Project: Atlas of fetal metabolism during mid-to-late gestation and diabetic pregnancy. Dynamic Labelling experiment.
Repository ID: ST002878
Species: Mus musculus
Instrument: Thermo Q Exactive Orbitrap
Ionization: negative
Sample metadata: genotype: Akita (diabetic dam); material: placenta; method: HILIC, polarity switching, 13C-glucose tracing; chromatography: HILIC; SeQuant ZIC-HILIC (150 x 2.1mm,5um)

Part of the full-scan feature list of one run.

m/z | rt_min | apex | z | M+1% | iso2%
175.023 | 10.68 | 2.3e5 | - | - | -
94.979 | 10.73 | 2.7e6 | - | - | -
338.987 | 10.79 | 2.4e6 | 1 | 11 | 6
341.997 | 10.79 | 5.7e5 | 1 | 8 | 7
360.969 | 10.79 | 3.1e5 | 1 | 11 | 6
345.007 | 10.79 | 2.6e5 | - | - | -
94.979 | 11.07 | 2.8e6 | - | - | -
166.053 | 11.12 | 1.6e6 | - | - | -
94.979 | 11.24 | 3.0e6 | - | - | -
166.053 | 11.30 | 1.6e6 | - | - | -
195.905 | 11.35 | 5.4e5 | 1 | 7 | 3
131.081 | 11.35 | 2.3e5 | 1 | 8 | -
194.905 | 11.41 | 3.5e6 | - | - | -
116.927 | 11.41 | 3.0e6 | - | - | -
272.882 | 11.41 | 6.3e5 | - | - | -
117.927 | 11.41 | 3.2e5 | 1 | 6 | -
166.053 | 11.58 | 1.6e6 | - | - | -
166.053 | 11.91 | 1.7e6 | - | - | -
166.053 | 12.13 | 1.7e6 | - | - | -
323.145 | 12.19 | 4.4e5 | 1 | 14 | -
94.979 | 12.30 | 3.0e6 | 1 | 0 | -
162.959 | 12.41 | 2.3e5 | - | - | -
228.931 | 12.47 | 3.4e5 | - | - | -
166.053 | 12.52 | 1.7e6 | - | - | -
320.061 | 12.63 | 4.1e5 | - | - | -
302.051 | 12.63 | 3.9e5 | - | - | -
145.097 | 12.96 | 9.1e6 | 1 | 7 | -
313.185 | 12.96 | 1.8e6 | 1 | 13 | 1
319.062 | 12.96 | 4.4e5 | - | - | -
185.089 | 12.96 | 3.1e5 | - | - | -
232.924 | 13.23 | 4.4e5 | - | - | -
124.006 | 13.45 | 2.5e5 | - | - | -
173.103 | 13.56 | 6.0e6 | 1 | 7 | 1
131.081 | 13.56 | 2.6e6 | 1 | 6 | -
172.957 | 13.56 | 1.9e6 | - | - | -
154.946 | 13.56 | 1.5e6 | - | - | -
178.058 | 13.56 | 4.8e5 | 1 | 8 | -
369.196 | 13.56 | 3.1e5 | 1 | 16 | -
235.078 | 13.56 | 2.4e5 | 1 | 7 | -
156.076 | 13.56 | 2.3e5 | 1 | 7 | -
94.979 | 13.62 | 3.3e6 | - | - | -
166.053 | 13.62 | 1.6e6 | - | - | -
195.085 | 13.62 | 7.3e5 | 1 | 7 | -
166.053 | 13.84 | 1.8e6 | - | - | -
162.959 | 13.90 | 2.2e5 | - | - | -
124.006 | 14.01 | 2.7e5 | - | - | -
94.979 | 14.33 | 3.0e6 | - | - | -
166.053 | 14.33 | 1.6e6 | - | - | -
187.119 | 14.56 | 4.1e5 | 1 | 8 | -
166.053 | 14.62 | 1.6e6 | - | - | -
94.979 | 14.83 | 3.1e6 | 1 | 0 | -
94.979 | 15.06 | 3.1e6 | - | - | -
94.979 | 15.33 | 3.0e6 | - | - | -
94.979 | 15.67 | 3.0e6 | - | - | -
166.053 | 15.72 | 1.6e6 | - | - | -
172.957 | 15.94 | 1.4e6 | - | - | -
166.053 | 16.22 | 1.6e6 | - | - | -
94.979 | 16.27 | 3.1e6 | - | - | -
94.979 | 16.99 | 2.8e6 | - | - | -
94.979 | 17.55 | 3.1e6 | - | - | -
94.992 | 17.55 | 1.4e6 | - | - | -
94.979 | 17.98 | 3.1e6 | - | - | -
94.979 | 18.36 | 3.1e6 | - | - | -
166.053 | 18.42 | 1.6e6 | - | - | -
94.992 | 18.75 | 1.7e6 | - | - | -
166.053 | 19.35 | 1.7e6 | - | - | -
94.992 | 19.40 | 1.8e6 | - | - | -
94.979 | 19.62 | 3.1e6 | - | - | -
94.992 | 19.62 | 1.9e6 | - | - | -
166.053 | 19.67 | 1.7e6 | - | - | -
94.992 | 19.84 | 1.9e6 | - | - | -
166.053 | 20.00 | 1.7e6 | - | - | -
166.053 | 20.48 | 1.8e6 | - | - | -
250.947 | 20.48 | 4.3e5 | - | - | -
314.885 | 20.48 | 2.7e5 | - | - | -
94.992 | 20.65 | 1.9e6 | - | - | -
328.924 | 20.81 | 5.7e5 | - | - | -
154.958 | 20.87 | 8.3e5 | - | - | -
94.979 | 20.92 | 3.1e6 | - | - | -
406.901 | 20.92 | 1.1e6 | 1 | 20 | -
172.969 | 21.14 | 4.4e5 | - | - | -
94.979 | 21.36 | 3.1e6 | - | - | -
94.992 | 21.46 | 2.0e6 | - | - | -
254.918 | 21.52 | 2.4e5 | - | - | -
94.979 | 21.57 | 3.1e6 | - | - | -
120.971 | 21.57 | 3.8e5 | - | - | -
166.053 | 21.79 | 2.0e6 | - | - | -
166.053 | 22.17 | 1.9e6 | - | - | -
134.035 | 22.77 | 4.4e5 | 1 | 6 | 6
136.050 | 22.77 | 3.8e5 | 1 | 8 | 6
107.035 | 22.77 | 3.5e5 | - | - | -
107.024 | 22.77 | 3.2e5 | - | - | -
121.039 | 22.77 | 2.9e5 | - | - | -
108.019 | 22.77 | 2.4e5 | - | - | -
95.024 | 22.77 | 2.3e5 | - | - | -
119.024 | 22.77 | 2.3e5 | - | - | -
109.039 | 22.83 | 1.5e6 | 1 | 5 | -
83.024 | 22.83 | 1.1e6 | 1 | 3 | -
122.035 | 22.83 | 5.0e5 | - | - | -
148.050 | 22.83 | 4.9e5 | 1 | 9 | -
824.722 | 22.83 | 4.4e5 | - | - | -
367.880 | 22.83 | 4.1e5 | - | - | -
98.023 | 22.83 | 3.7e5 | 1 | 6 | -
125.034 | 22.83 | 3.2e5 | - | - | -
718.758 | 22.83 | 3.1e5 | 1 | 10 | -
930.686 | 22.83 | 2.9e5 | 1 | 12 | -
86.023 | 22.83 | 2.8e5 | - | - | -
111.019 | 22.83 | 2.6e5 | - | - | -
632.790 | 22.83 | 2.4e5 | - | - | -
137.034 | 22.83 | 2.4e5 | - | - | -
82.028 | 22.83 | 2.2e5 | - | - | -
162.959 | 22.89 | 1.3e7 | 1 | 1 | 1
228.931 | 22.89 | 1.2e7 | 1 | 2 | 1
122.966 | 22.89 | 8.4e6 | 1 | 1 | 1
188.938 | 22.89 | 5.2e6 | 1 | 2 | 1
334.895 | 22.89 | 3.8e6 | 1 | 4 | 2
140.977 | 22.89 | 3.3e6 | 1 | 1 | 1
294.902 | 22.89 | 3.2e6 | 1 | 4 | 2
400.866 | 22.89 | 3.0e6 | 1 | 5 | 2
100.984 | 22.89 | 2.7e6 | 1 | 1 | -
106.040 | 22.89 | 2.1e6 | 1 | 4 | 2
268.923 | 22.89 | 2.0e6 | 1 | 3 | 2
206.949 | 22.89 | 1.8e6 | 1 | 2 | -
312.913 | 22.89 | 1.0e6 | 1 | 4 | -
440.859 | 22.89 | 1.0e6 | 1 | 5 | 3
184.967 | 22.89 | 8.3e5 | - | - | -
166.956 | 22.89 | 8.0e5 | - | - | -
96.987 | 22.89 | 6.8e5 | - | - | -
612.794 | 22.89 | 6.8e5 | 1 | 7 | -
506.830 | 22.89 | 5.2e5 | 1 | 9 | -
347.884 | 22.89 | 4.8e5 | - | - | -
132.055 | 22.89 | 4.5e5 | - | - | -
91.029 | 22.89 | 3.6e5 | - | - | -
546.822 | 22.89 | 3.3e5 | - | - | -
105.044 | 22.89 | 3.0e5 | - | - | -
130.040 | 22.89 | 2.5e5 | - | - | -
202.951 | 22.89 | 2.3e5 | - | - | -
559.812 | 22.89 | 2.3e5 | - | - | -
94.979 | 22.95 | 6.5e6 | - | - | -
76.969 | 22.95 | 1.4e6 | - | - | -
277.924 | 22.95 | 1.2e6 | 1 | 3 | -
171.959 | 22.95 | 9.4e5 | 1 | 2 | 11
237.931 | 22.95 | 6.0e5 | 1 | 3 | -
145.982 | 22.95 | 3.0e5 | - | - | -
194.904 | 22.95 | 2.8e5 | - | - | -
120.055 | 22.95 | 2.4e5 | - | - | -
283.263 | 23.01 | 5.9e6 | 1 | 19 | 1
255.232 | 23.01 | 5.7e6 | 1 | 17 | -
325.183 | 23.01 | 2.8e6 | 1 | 18 | 4
311.168 | 23.01 | 2.0e6 | - | - | -
172.956 | 23.01 | 1.0e6 | - | - | -
235.120 | 23.01 | 9.7e5 | 1 | 13 | -
95.979 | 23.01 | 9.5e5 | - | - | -
339.198 | 23.01 | 9.3e5 | 1 | 21 | -
134.972 | 23.01 | 8.7e5 | - | - | -
154.946 | 23.01 | 8.4e5 | - | - | -
96.976 | 23.01 | 7.0e5 | - | - | -
254.918 | 23.01 | 3.8e5 | - | - | -
250.947 | 23.01 | 3.5e5 | - | - | -
281.248 | 23.01 | 3.1e5 | - | - | -
148.951 | 23.01 | 2.6e5 | - | - | -
156.953 | 23.01 | 2.4e5 | - | - | -
166.053 | 23.06 | 4.4e6 | - | - | -
135.944 | 23.06 | 2.4e6 | - | - | -
154.958 | 23.06 | 5.9e5 | - | - | -
172.969 | 23.06 | 3.0e5 | - | - | -
136.941 | 23.06 | 3.0e5 | - | - | -
206.046 | 23.06 | 3.0e5 | - | - | -
194.951 | 23.06 | 2.8e5 | - | - | -
312.010 | 23.06 | 2.6e5 | - | - | -
336.326 | 23.11 | 3.5e5 | 1 | 21 | -
94.979 | 24.37 | 2.1e6 | - | - | -
94.979 | 25.29 | 1.6e6 | - | - | -
94.979 | 25.63 | 1.5e6 | - | - | -
